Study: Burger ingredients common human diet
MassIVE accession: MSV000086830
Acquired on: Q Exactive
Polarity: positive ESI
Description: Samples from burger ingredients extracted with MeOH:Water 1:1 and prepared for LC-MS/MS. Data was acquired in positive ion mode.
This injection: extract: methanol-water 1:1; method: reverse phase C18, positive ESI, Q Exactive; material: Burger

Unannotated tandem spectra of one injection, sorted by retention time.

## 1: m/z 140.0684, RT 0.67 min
productMz: [56.965, 74.097, 98.984, 114.089, 116.972, 122.060, 140.069]
I: [22, 488, 694, 23, 19, 28, 999]

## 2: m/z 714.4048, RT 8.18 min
productMz: [98.014, 99.080, 245.048, 257.084, 266.060, 267.068, 284.070, 285.079, 328.136, 349.147, 366.153, 367.158, 384.162, 385.168]
I: [66, 62, 124, 97, 91, 999, 108, 270, 67, 316, 93, 235, 109, 294]

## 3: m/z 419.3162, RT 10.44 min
productMz: [57.070, 71.086, 85.101, 149.024]
I: [445, 999, 621, 676]

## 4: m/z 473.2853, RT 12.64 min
productMz: [116.081, 329.243, 401.264, 401.315, 473.285]
I: [24, 437, 999, 59, 462]

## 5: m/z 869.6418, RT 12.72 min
productMz: [50.932, 73.888, 85.022, 91.885, 91.890, 441.298, 451.301, 451.348, 523.731, 540.469]
I: [22, 25, 27, 28, 50, 999, 170, 103, 32, 32]

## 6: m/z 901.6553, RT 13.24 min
productMz: [91.887, 451.516, 455.314, 469.330]
I: [169, 66, 969, 999]

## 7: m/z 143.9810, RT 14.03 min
productMz: [56.965, 59.061, 61.928, 70.013, 79.018, 80.035, 88.024, 91.028, 98.060, 102.954, 116.972, 120.965, 130.961, 143.981]
I: [26, 31, 141, 91, 185, 103, 79, 29, 29, 205, 23, 999, 29, 97]

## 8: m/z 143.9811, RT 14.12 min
productMz: [56.965, 61.008, 61.928, 70.013, 79.018, 80.016, 82.023, 88.023, 91.028, 98.060, 100.033, 102.954, 120.965, 143.981]
I: [124, 27, 43, 379, 999, 65, 45, 328, 147, 25, 46, 73, 287, 32]
